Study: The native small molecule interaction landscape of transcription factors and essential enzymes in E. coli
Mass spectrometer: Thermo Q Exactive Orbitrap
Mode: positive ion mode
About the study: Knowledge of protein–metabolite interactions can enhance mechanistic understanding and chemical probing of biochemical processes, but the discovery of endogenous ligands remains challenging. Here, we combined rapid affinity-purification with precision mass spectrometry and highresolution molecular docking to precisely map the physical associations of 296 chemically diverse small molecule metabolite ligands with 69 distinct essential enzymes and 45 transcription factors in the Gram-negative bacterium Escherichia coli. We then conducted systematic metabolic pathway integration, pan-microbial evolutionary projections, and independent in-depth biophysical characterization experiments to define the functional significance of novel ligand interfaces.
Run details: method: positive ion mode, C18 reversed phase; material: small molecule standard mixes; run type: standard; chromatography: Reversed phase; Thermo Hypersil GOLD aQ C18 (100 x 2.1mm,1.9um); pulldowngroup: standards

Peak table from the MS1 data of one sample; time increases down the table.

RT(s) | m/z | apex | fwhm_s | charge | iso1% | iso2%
229 | 491.136 | 6.3e5 | 4 | 1 | 36 | -
229 | 277.158 | 5.7e5 | 4 | - | - | -
229 | 431.075 | 5.3e5 | 4 | - | - | -
229 | 168.080 | 5.1e5 | 4 | - | - | -
229 | 297.184 | 5.0e5 | 4 | - | - | -
229 | 570.157 | 4.9e5 | 3 | - | - | -
229 | 295.169 | 4.9e5 | 4 | - | - | -
229 | 571.144 | 4.8e5 | 5 | 1 | 42 | -
229 | 157.735 | 4.8e5 | 5 | - | - | -
229 | 182.084 | 4.8e5 | 4 | - | - | -
230 | 392.181 | 1.1e6 | 5 | - | - | -
231 | 543.210 | 4.9e5 | 5 | - | - | -
231 | 308.200 | 7.8e5 | 6 | 1 | 22 | -
232 | 377.126 | 4.0e6 | 4 | 1 | 21 | 30
232 | 656.257 | 3.9e6 | 4 | 1 | 36 | 8
232 | 220.052 | 3.5e6 | 5 | 1 | 11 | 31
232 | 431.134 | 2.3e6 | 4 | 1 | 19 | 30
232 | 407.136 | 9.7e5 | 6 | 1 | 21 | -
232 | 427.223 | 9.0e5 | 4 | 1 | 24 | -
233 | 278.190 | 2.8e8 | 7 | 1 | 22 | 2
233 | 294.089 | 4.6e7 | 5 | 1 | 16 | 32
233 | 238.063 | 3.9e7 | 5 | 1 | 13 | 32
233 | 233.132 | 1.9e7 | 7 | 1 | 20 | 2
233 | 409.152 | 1.5e7 | 5 | 1 | 21 | 33
233 | 206.036 | 7.1e6 | 5 | 1 | 12 | 32
233 | 483.189 | 7.1e6 | 5 | 1 | 23 | 29
233 | 191.085 | 4.0e6 | 6 | 1 | 14 | -
233 | 392.125 | 3.3e6 | 5 | 1 | 24 | 33
233 | 248.047 | 2.3e6 | 5 | 1 | 14 | 31
233 | 178.041 | 2.1e6 | 5 | 1 | 11 | 32
233 | 218.109 | 1.4e6 | 6 | 1 | 14 | -
233 | 205.101 | 1.3e6 | 6 | 1 | 18 | -
233 | 451.162 | 1.2e6 | 5 | 1 | 24 | 35
233 | 211.505 | 1.1e6 | 7 | - | - | -
233 | 178.077 | 1.1e6 | 7 | 1 | 17 | -
233 | 202.086 | 9.8e5 | 5 | 1 | 14 | 11
233 | 179.085 | 8.8e5 | 5 | 1 | 18 | -
233 | 208.060 | 7.0e5 | 5 | - | - | -
233 | 591.349 | 6.0e5 | 4 | 1 | 44 | 31
233 | 203.085 | 5.0e5 | 6 | 1 | 21 | -
234 | 389.162 | 1.2e8 | 5 | 1 | 24 | 31
234 | 310.141 | 1.0e8 | 5 | 1 | 18 | 2
234 | 201.046 | 1.9e7 | 5 | 1 | 13 | 32
234 | 355.026 | 1.1e7 | 4 | 1 | 18 | 3
234 | 165.070 | 7.9e6 | 5 | 1 | 12 | -
234 | 166.077 | 4.8e6 | 4 | 1 | 13 | -
234 | 327.031 | 4.3e6 | 4 | 1 | 18 | 5
234 | 563.114 | 3.2e6 | 4 | 1 | 37 | 12
234 | 341.047 | 1.8e6 | 4 | 1 | 16 | -
234 | 189.123 | 1.6e6 | 5 | 1 | 12 | -
234 | 344.997 | 1.1e6 | 4 | 1 | 15 | 28
234 | 177.054 | 1.1e6 | 4 | 1 | 10 | -
234 | 353.031 | 7.8e5 | 4 | - | - | -
234 | 387.034 | 6.5e5 | 4 | 1 | 26 | -
234 | 163.203 | 6.4e5 | 5 | - | - | -
234 | 454.950 | 6.3e5 | 5 | 1 | 37 | -
234 | 339.053 | 6.2e5 | 4 | - | - | -
234 | 204.093 | 5.4e5 | 7 | 1 | 19 | -
234 | 187.107 | 5.2e5 | 4 | - | - | -
234 | 155.085 | 4.7e5 | 7 | - | - | -
234 | 387.146 | 4.7e5 | 8 | - | - | -
234 | 368.034 | 4.3e5 | 4 | - | - | -
235 | 255.101 | 8.0e7 | 4 | 1 | 17 | 1
235 | 209.096 | 1.3e7 | 5 | 1 | 17 | 1
235 | 277.083 | 4.4e6 | 5 | 1 | 16 | -
235 | 194.072 | 2.9e6 | 5 | 1 | 16 | -
235 | 265.031 | 2.0e6 | 4 | 1 | 16 | -
235 | 384.177 | 1.6e6 | 5 | 1 | 20 | -
235 | 309.020 | 1.2e6 | 4 | 1 | 14 | 50
235 | 352.041 | 7.2e5 | 6 | 1 | 15 | -
236 | 358.237 | 3.8e8 | 6 | 1 | 24 | 3
236 | 429.239 | 2.6e8 | 4 | 1 | 26 | 4
236 | 207.091 | 4.6e6 | 4 | 1 | 14 | -
236 | 401.233 | 1.2e6 | 4 | 1 | 36 | -
236 | 340.226 | 1.1e6 | 6 | 1 | 21 | -
237 | 158.154 | 1.4e6 | 5 | 1 | 10 | -
240 | 598.118 | 2.0e6 | 5 | 1 | 33 | 9
240 | 341.211 | 7.3e7 | 4 | 1 | 23 | 3
240 | 439.191 | 7.4e6 | 5 | 1 | 26 | 3
240 | 517.134 | 3.2e6 | 4 | 1 | 32 | 5
240 | 507.105 | 5.1e5 | 4 | - | - | -
240 | 471.128 | 4.9e5 | 4 | 1 | 26 | -
240 | 855.392 | 4.9e5 | 4 | 1 | 51 | -
242 | 279.174 | 2.7e6 | 4 | 1 | 22 | -
242 | 295.169 | 4.7e5 | 6 | - | - | -
243 | 275.039 | 4.9e7 | 6 | 1 | 17 | 64
243 | 306.081 | 4.9e7 | 6 | 1 | 18 | 66
243 | 158.976 | 1.4e7 | 6 | 1 | 8 | 71
243 | 279.033 | 5.3e6 | 6 | 1 | 18 | 2
243 | 310.075 | 5.1e6 | 6 | 1 | 18 | 1
243 | 162.970 | 1.8e6 | 6 | 1 | 8 | -
249 | 311.185 | 9.9e6 | 5 | 1 | 19 | 2
249 | 333.167 | 3.3e6 | 5 | 1 | 19 | -
249 | 209.117 | 1.6e6 | 5 | 1 | 13 | 14
249 | 255.123 | 9.9e5 | 5 | 1 | 13 | -
249 | 237.112 | 9.4e5 | 5 | 1 | 13 | -
249 | 293.175 | 7.1e5 | 5 | 1 | 17 | -
249 | 383.115 | 7.1e5 | 4 | 1 | 21 | 11
249 | 397.131 | 6.4e5 | 5 | 1 | 22 | -
250 | 307.151 | 1.5e6 | 5 | 1 | 18 | -
251 | 265.143 | 2.1e7 | 4 | 1 | 17 | -
251 | 209.154 | 1.8e7 | 4 | 1 | 14 | 1
251 | 237.148 | 1.3e7 | 4 | 1 | 15 | 1
251 | 283.154 | 1.1e7 | 4 | 1 | 17 | 2
251 | 247.133 | 1.1e7 | 4 | 1 | 16 | -
251 | 305.136 | 7.8e6 | 4 | 1 | 17 | -
251 | 219.138 | 5.3e6 | 4 | 1 | 14 | -
251 | 279.159 | 3.9e6 | 4 | 1 | 15 | -
251 | 587.283 | 3.3e6 | 4 | 1 | 34 | -
251 | 355.084 | 2.7e6 | 4 | 1 | 16 | -
251 | 383.078 | 2.5e6 | 4 | 1 | 18 | 4
251 | 337.073 | 2.2e6 | 4 | 1 | 17 | -
251 | 191.143 | 2.1e6 | 4 | 1 | 16 | -
251 | 229.122 | 1.9e6 | 4 | 1 | 18 | -
251 | 223.133 | 1.9e6 | 4 | 1 | 15 | -
251 | 201.127 | 1.7e6 | 4 | 1 | 14 | -
251 | 277.180 | 1.3e6 | 5 | - | - | -
251 | 259.130 | 1.1e6 | 4 | 1 | 17 | 6
251 | 161.096 | 9.6e5 | 6 | 1 | 13 | -
251 | 205.122 | 9.5e5 | 5 | 1 | 14 | -
251 | 589.299 | 9.1e5 | 4 | - | - | -
251 | 173.132 | 8.5e5 | 4 | 1 | 16 | -
251 | 328.212 | 8.4e5 | 4 | 1 | 20 | -
251 | 277.141 | 8.1e5 | 4 | - | - | -
251 | 179.107 | 7.8e5 | 8 | 1 | 10 | -
251 | 203.107 | 7.8e5 | 4 | - | - | -
251 | 369.099 | 7.5e5 | 4 | 1 | 24 | -
251 | 401.090 | 7.4e5 | 5 | 1 | 19 | -
251 | 548.193 | 7.1e5 | 5 | 1 | 32 | -
251 | 481.188 | 7.0e5 | 3 | - | - | -
251 | 151.112 | 6.9e5 | 4 | - | - | -
251 | 314.196 | 6.1e5 | 4 | - | - | -
251 | 381.136 | 6.1e5 | 4 | 1 | 15 | -
251 | 317.172 | 5.2e5 | 4 | - | - | -
251 | 297.170 | 4.9e5 | 5 | - | - | -
251 | 251.164 | 4.8e5 | 5 | 1 | 13 | -
251 | 165.055 | 4.6e5 | 5 | - | - | -
252 | 249.078 | 3.4e6 | 4 | 1 | 8 | -
252 | 263.094 | 1.1e6 | 4 | 1 | 10 | -
252 | 439.690 | 4.8e5 | 6 | 1 | 37 | -
253 | 393.133 | 2.6e6 | 4 | 1 | 23 | 3
254 | 371.161 | 2.7e8 | 7 | 1 | 24 | 9
254 | 387.156 | 1.6e6 | 10 | - | - | -
254 | 209.096 | 1.0e6 | 5 | 1 | 18 | -
255 | 221.153 | 3.0e7 | 5 | 1 | 15 | 1
255 | 249.148 | 2.4e7 | 5 | 1 | 16 | 1
255 | 407.167 | 2.3e7 | 5 | 1 | 22 | 4
255 | 267.159 | 1.4e7 | 5 | 1 | 16 | 1
255 | 163.112 | 8.2e6 | 5 | 1 | 12 | -
255 | 231.138 | 6.9e6 | 5 | 1 | 17 | -
255 | 439.105 | 6.2e6 | 4 | 1 | 22 | 6
255 | 289.141 | 5.2e6 | 5 | 1 | 17 | 1
255 | 339.089 | 5.0e6 | 5 | 1 | 18 | 9
255 | 261.146 | 4.7e6 | 5 | 1 | 14 | -
255 | 203.143 | 4.2e6 | 5 | 1 | 15 | -
255 | 321.078 | 3.7e6 | 5 | 1 | 15 | -
255 | 281.174 | 2.6e6 | 5 | 1 | 18 | -
255 | 207.138 | 2.3e6 | 5 | 1 | 16 | -
255 | 191.106 | 2.0e6 | 8 | 1 | 14 | -
255 | 173.096 | 1.9e6 | 7 | 1 | 13 | -
255 | 213.127 | 1.6e6 | 5 | 1 | 19 | -
255 | 293.083 | 1.5e6 | 5 | - | - | -
255 | 189.127 | 1.2e6 | 5 | 1 | 16 | -
255 | 361.161 | 8.8e5 | 5 | 1 | 23 | -
255 | 323.116 | 8.7e5 | 5 | 1 | 15 | 12
255 | 239.164 | 8.2e5 | 5 | 1 | 16 | -
255 | 402.212 | 7.7e5 | 4 | 1 | 28 | -
255 | 370.153 | 7.6e5 | 7 | - | - | -
255 | 430.243 | 7.5e5 | 6 | 1 | 21 | -
255 | 185.132 | 6.3e5 | 5 | 1 | 17 | -
255 | 791.345 | 6.0e5 | 4 | 1 | 52 | -
255 | 175.148 | 5.9e5 | 5 | 1 | 10 | -
255 | 291.156 | 5.6e5 | 5 | 1 | 11 | -
255 | 263.164 | 4.9e5 | 5 | 1 | 23 | -
255 | 375.152 | 4.7e5 | 7 | 1 | 29 | -
255 | 393.099 | 4.5e5 | 5 | - | - | -
255 | 295.190 | 6.9e5 | 7 | 1 | 25 | -
256 | 385.176 | 2.1e6 | 7 | 1 | 27 | 8
256 | 265.180 | 4.7e5 | 6 | - | - | -
259 | 415.211 | 1.2e6 | 6 | 1 | 30 | -
260 | 268.054 | 1.8e7 | 5 | 1 | 14 | 5
260 | 293.174 | 1.6e6 | 5 | 1 | 16 | -
260 | 195.101 | 7.4e5 | 5 | 1 | 11 | -
260 | 383.152 | 5.9e5 | 6 | 1 | 23 | 30
261 | 394.141 | 7.5e6 | 6 | - | - | -
261 | 393.133 | 1.0e6 | 5 | - | - | -
261 | 192.078 | 6.9e5 | 6 | - | - | -
262 | 395.149 | 7.4e7 | 5 | 1 | 25 | 4
262 | 417.130 | 7.4e6 | 6 | 1 | 24 | 4
262 | 495.073 | 1.9e6 | 5 | 1 | 29 | 9
262 | 704.283 | 8.2e5 | 4 | 1 | 37 | -
262 | 191.070 | 4.8e5 | 6 | - | - | -
263 | 172.112 | 1.0e8 | 6 | 1 | 13 | 1
263 | 288.159 | 4.1e7 | 6 | 1 | 18 | 2
263 | 270.149 | 1.6e7 | 6 | 1 | 18 | 1
263 | 344.094 | 1.5e7 | 5 | 1 | 20 | 4
263 | 228.138 | 1.0e7 | 6 | 1 | 16 | 1
263 | 287.152 | 9.3e6 | 6 | - | - | -
263 | 266.151 | 6.7e6 | 6 | 1 | 15 | -
263 | 310.141 | 5.8e6 | 6 | 1 | 20 | 6
263 | 258.112 | 5.7e6 | 6 | 1 | 17 | 1
263 | 286.144 | 3.3e6 | 6 | - | - | -
263 | 585.241 | 2.7e6 | 4 | 1 | 40 | 9
263 | 212.143 | 1.8e6 | 5 | 1 | 17 | -
263 | 226.159 | 1.6e6 | 6 | 1 | 16 | -
263 | 157.089 | 1.5e6 | 6 | 1 | 10 | -
263 | 156.081 | 1.4e6 | 6 | 1 | 9 | -
263 | 334.065 | 1.3e6 | 6 | 1 | 20 | 32
263 | 210.128 | 1.2e6 | 5 | 1 | 17 | -
263 | 342.099 | 1.0e6 | 4 | - | - | -
263 | 252.138 | 1.0e6 | 6 | 1 | 21 | -
263 | 224.143 | 1.0e6 | 6 | - | - | -
263 | 541.251 | 9.3e5 | 4 | 1 | 40 | -
263 | 383.081 | 8.7e5 | 5 | 1 | 24 | -
263 | 328.122 | 8.2e5 | 5 | 1 | 15 | 89
263 | 314.084 | 8.1e5 | 5 | 1 | 18 | -
263 | 316.099 | 7.4e5 | 6 | 1 | 20 | -
263 | 226.122 | 7.0e5 | 6 | 1 | 19 | -
263 | 629.230 | 6.4e5 | 4 | - | - | -
263 | 244.169 | 5.7e5 | 6 | - | - | -
263 | 376.103 | 5.3e5 | 5 | - | - | -
264 | 325.201 | 9.5e5 | 5 | 1 | 19 | -
264 | 593.105 | 5.3e5 | 4 | - | - | -
264 | 387.193 | 5.0e5 | 5 | - | - | -
265 | 214.042 | 2.2e7 | 5 | 1 | 13 | 32
265 | 296.024 | 2.1e7 | 5 | 1 | 15 | 63
265 | 215.050 | 4.6e6 | 5 | 1 | 14 | 36
265 | 278.013 | 3.1e6 | 5 | 1 | 13 | 60
265 | 318.006 | 2.8e6 | 5 | 1 | 14 | 63
265 | 250.018 | 2.7e6 | 5 | 1 | 12 | 65
265 | 300.018 | 2.1e6 | 5 | 1 | 15 | -
265 | 395.949 | 1.8e6 | 5 | 1 | 19 | 69
265 | 237.148 | 1.1e6 | 5 | 1 | 15 | -
265 | 180.081 | 8.0e5 | 5 | - | - | -
265 | 506.177 | 6.9e5 | 4 | 1 | 42 | -
265 | 558.032 | 4.5e5 | 4 | - | - | -
266 | 209.096 | 7.9e7 | 5 | 1 | 17 | 1
266 | 309.021 | 7.3e6 | 4 | 1 | 18 | 2
266 | 191.085 | 3.6e6 | 5 | 1 | 15 | -
266 | 231.078 | 3.5e6 | 5 | 1 | 15 | -
266 | 327.031 | 8.2e5 | 6 | 1 | 18 | -
266 | 265.031 | 7.6e5 | 4 | 1 | 15 | -
266 | 517.110 | 7.3e5 | 4 | 1 | 35 | -
266 | 165.070 | 6.6e5 | 5 | - | - | -
266 | 181.101 | 6.4e5 | 6 | - | - | -
266 | 194.073 | 5.8e5 | 6 | - | - | -
266 | 298.992 | 4.8e5 | 4 | - | - | -
266 | 307.025 | 4.5e5 | 5 | - | - | -
266 | 311.059 | 4.3e5 | 5 | - | - | -
268 | 412.191 | 3.9e7 | 5 | 1 | 25 | 4
268 | 394.181 | 3.4e7 | 5 | 1 | 26 | 3
268 | 434.174 | 5.2e6 | 5 | 1 | 26 | 10
268 | 376.171 | 3.1e6 | 5 | 1 | 25 | 4
268 | 305.157 | 2.7e6 | 5 | - | - | -
268 | 448.100 | 2.3e6 | 5 | 1 | 25 | -
268 | 437.180 | 2.1e6 | 6 | 1 | 33 | 5
268 | 393.173 | 2.0e6 | 5 | - | - | -
268 | 494.106 | 1.8e6 | 5 | 1 | 31 | 10
268 | 306.165 | 8.6e5 | 5 | 1 | 30 | -
268 | 410.176 | 8.3e5 | 6 | - | - | -
268 | 416.163 | 6.7e5 | 5 | 1 | 26 | -
268 | 224.087 | 5.3e5 | 5 | 1 | 17 | -
268 | 411.184 | 1.6e7 | 6 | - | - | -
268 | 409.168 | 5.6e5 | 6 | - | - | -
270 | 354.285 | 8.4e5 | 5 | 1 | 17 | -
271 | 395.363 | 5.1e6 | 5 | 1 | 26 | 3
271 | 404.156 | 1.5e6 | 18 | 1 | 24 | 36
272 | 274.274 | 1.2e7 | 8 | 1 | 17 | 2
275 | 235.169 | 2.6e6 | 6 | 1 | 17 | -
275 | 290.269 | 1.5e6 | 7 | 1 | 16 | 13
275 | 195.175 | 8.5e5 | 6 | 1 | 15 | -
276 | 528.217 | 1.2e7 | 5 | 1 | 30 | 4
276 | 403.133 | 7.8e6 | 5 | 1 | 22 | 3
276 | 550.199 | 6.4e6 | 5 | 1 | 31 | 4
276 | 582.136 | 1.1e6 | 5 | 1 | 31 | 16
276 | 329.154 | 7.6e5 | 5 | - | - | -
276 | 418.132 | 5.5e5 | 5 | 1 | 21 | -
276 | 628.141 | 5.3e5 | 5 | 1 | 37 | -
276 | 386.106 | 4.5e5 | 5 | 1 | 23 | -
277 | 230.248 | 2.2e7 | 6 | 1 | 15 | 1
278 | 249.185 | 8.6e5 | 5 | 1 | 17 | -
280 | 258.280 | 4.9e5 | 9 | 1 | 17 | -
283 | 288.290 | 4.7e5 | 8 | 1 | 17 | -
292 | 301.142 | 3.6e6 | 7 | 1 | 17 | 2
292 | 279.160 | 2.1e6 | 7 | 1 | 16 | -
292 | 205.086 | 1.3e6 | 7 | 1 | 13 | -
292 | 379.084 | 8.3e5 | 7 | 1 | 19 | 10
295 | 393.133 | 1.7e6 | 4 | 1 | 27 | -
295 | 392.125 | 7.1e5 | 5 | - | - | -
296 | 443.219 | 1.1e6 | 6 | 1 | 22 | -
298 | 285.185 | 7.2e7 | 6 | 1 | 21 | 2
298 | 427.245 | 6.3e7 | 6 | 1 | 27 | 4
298 | 405.263 | 4.0e7 | 6 | 1 | 26 | 4
298 | 303.195 | 3.7e7 | 6 | 1 | 22 | 2
298 | 199.148 | 3.4e7 | 6 | 1 | 17 | 1
298 | 225.164 | 2.2e7 | 6 | 1 | 18 | 2
298 | 267.174 | 1.6e7 | 6 | 1 | 20 | 2
298 | 831.501 | 1.4e7 | 4 | 1 | 52 | 16
298 | 243.174 | 1.4e7 | 6 | 1 | 19 | 2
298 | 505.188 | 1.4e7 | 6 | 1 | 29 | 10
298 | 450.321 | 9.0e6 | 6 | 1 | 29 | 5
298 | 249.164 | 6.4e6 | 6 | 1 | 20 | 1
298 | 173.132 | 6.3e6 | 6 | 1 | 15 | -
298 | 239.179 | 5.1e6 | 6 | 1 | 17 | 2
298 | 436.305 | 4.4e6 | 6 | 1 | 28 | 4
298 | 223.148 | 4.0e6 | 6 | 1 | 17 | -
298 | 201.164 | 3.4e6 | 6 | 1 | 16 | -
298 | 169.101 | 3.3e6 | 6 | 1 | 14 | -
298 | 463.316 | 2.3e6 | 6 | 1 | 27 | 8
298 | 422.290 | 2.1e6 | 6 | 1 | 27 | 5
298 | 197.132 | 1.6e6 | 6 | 1 | 16 | -
298 | 183.117 | 1.6e6 | 6 | 1 | 16 | -
298 | 478.352 | 1.6e6 | 6 | 1 | 27 | 5
298 | 159.117 | 1.3e6 | 6 | 1 | 13 | -
298 | 171.117 | 1.3e6 | 6 | 1 | 14 | -
298 | 459.182 | 1.1e6 | 6 | 1 | 31 | 17
298 | 155.085 | 1.0e6 | 6 | 1 | 11 | -
298 | 546.191 | 9.7e5 | 5 | 1 | 37 | 9
298 | 495.159 | 9.0e5 | 6 | 1 | 31 | 31
298 | 157.101 | 8.5e5 | 6 | 1 | 17 | -
298 | 503.192 | 8.1e5 | 6 | - | - | -
298 | 432.222 | 7.8e5 | 4 | 2 | 53 | -
298 | 215.179 | 7.2e5 | 6 | 1 | 16 | -
298 | 489.215 | 6.9e5 | 5 | 1 | 26 | -
298 | 561.251 | 6.6e5 | 4 | 1 | 29 | -
298 | 181.101 | 6.5e5 | 6 | 1 | 12 | -
298 | 211.148 | 5.7e5 | 6 | 1 | 19 | -
298 | 153.070 | 5.7e5 | 6 | 1 | 13 | -
298 | 229.122 | 5.5e5 | 6 | 1 | 17 | -
298 | 509.183 | 5.0e5 | 5 | 1 | 27 | -
298 | 826.546 | 4.9e5 | 4 | 1 | 49 | -
298 | 532.212 | 4.6e5 | 6 | 1 | 39 | -
298 | 195.117 | 4.6e5 | 9 | 1 | 20 | -
298 | 504.192 | 4.5e5 | 6 | - | - | -
298 | 167.085 | 4.4e5 | 6 | - | - | -
298 | 372.232 | 1.3e6 | 12 | 1 | 30 | 5
302 | 221.154 | 3.4e7 | 5 | 1 | 15 | 1
302 | 249.148 | 3.0e7 | 5 | 1 | 16 | 1
302 | 275.162 | 1.4e7 | 5 | 1 | 16 | 1
302 | 267.159 | 1.4e7 | 5 | 1 | 16 | 1
302 | 163.112 | 9.6e6 | 5 | 1 | 13 | -
302 | 231.138 | 9.4e6 | 5 | 1 | 16 | 1
302 | 203.143 | 5.1e6 | 5 | 1 | 14 | -
302 | 321.167 | 5.1e6 | 5 | 1 | 19 | 2
302 | 619.345 | 3.5e6 | 5 | 1 | 36 | 8
302 | 173.096 | 2.7e6 | 5 | 1 | 11 | -
302 | 207.138 | 2.3e6 | 5 | 1 | 15 | -
302 | 191.107 | 2.1e6 | 5 | 1 | 14 | -
302 | 213.127 | 2.1e6 | 5 | 1 | 16 | -
302 | 189.127 | 1.4e6 | 5 | 1 | 14 | -
302 | 353.104 | 1.2e6 | 5 | 1 | 17 | 35
302 | 185.132 | 9.7e5 | 5 | 1 | 18 | -
302 | 261.146 | 9.2e5 | 5 | 1 | 16 | -
302 | 399.110 | 8.7e5 | 5 | 1 | 24 | 13
302 | 337.132 | 7.3e5 | 5 | 1 | 18 | -
302 | 209.117 | 6.9e5 | 6 | 1 | 12 | -
302 | 175.148 | 6.4e5 | 5 | 1 | 17 | -
302 | 179.107 | 5.7e5 | 6 | 1 | 10 | -
302 | 367.084 | 4.9e5 | 5 | 1 | 22 | -
302 | 161.096 | 4.5e5 | 5 | - | - | -
302 | 161.132 | 4.5e5 | 6 | 1 | 14 | -
302 | 179.143 | 4.5e5 | 6 | 1 | 11 | -
302 | 394.108 | 4.5e5 | 5 | 1 | 22 | -
303 | 281.174 | 3.7e6 | 5 | 1 | 16 | -
303 | 239.164 | 1.2e6 | 6 | 1 | 16 | -
303 | 263.164 | 1.0e6 | 5 | 1 | 19 | -
303 | 253.180 | 6.8e5 | 5 | 1 | 16 | -
303 | 304.300 | 5.9e5 | 29 | 1 | 25 | -
307 | 361.120 | 5.1e7 | 5 | 1 | 22 | 31
307 | 233.036 | 5.0e6 | 5 | 1 | 13 | 32
307 | 383.102 | 4.9e6 | 5 | 1 | 21 | 32
307 | 461.045 | 1.3e6 | 5 | 1 | 25 | 34
309 | 309.204 | 1.5e6 | 5 | 1 | 16 | -
309 | 199.169 | 5.9e5 | 6 | 1 | 12 | -
314 | 302.306 | 1.0e6 | 11 | 1 | 21 | -
317 | 457.332 | 1.8e7 | 5 | 1 | 32 | 5
317 | 539.335 | 4.5e6 | 5 | 1 | 34 | 7
317 | 571.272 | 1.1e6 | 5 | 1 | 36 | 19
317 | 479.314 | 1.0e6 | 5 | 1 | 33 | 6
317 | 421.310 | 9.7e5 | 5 | 1 | 34 | -
317 | 439.321 | 8.6e5 | 5 | 1 | 29 | -
317 | 557.257 | 6.1e5 | 5 | 1 | 36 | -
320 | 228.233 | 6.9e5 | 7 | 1 | 15 | -
322 | 646.032 | 1.8e6 | 11 | 1 | 28 | 4
324 | 592.542 | 6.7e5 | 4 | 1 | 39 | 8
327 | 223.064 | 6.6e5 | 7 | - | - | -
327 | 237.080 | 4.8e5 | 7 | - | - | -
329 | 427.246 | 9.8e5 | 4 | 1 | 25 | -
329 | 407.280 | 9.6e5 | 6 | 1 | 27 | -
329 | 429.262 | 9.4e5 | 14 | 1 | 27 | 4
337 | 468.390 | 6.4e5 | 9 | 1 | 26 | -
337 | 512.417 | 5.9e5 | 11 | 1 | 28 | 5
340 | 389.269 | 9.4e5 | 11 | 1 | 26 | -
344 | 427.246 | 8.6e5 | 7 | 1 | 27 | -
344 | 475.298 | 4.8e5 | 14 | 1 | 31 | -
347 | 637.307 | 3.6e6 | 5 | 1 | 36 | 8
347 | 654.333 | 7.6e5 | 5 | 1 | 37 | 7
347 | 659.288 | 6.2e5 | 5 | 1 | 34 | -
349 | 339.272 | 4.6e5 | 79 | - | - | -
351 | 321.261 | 5.3e5 | 61 | 1 | 22 | -
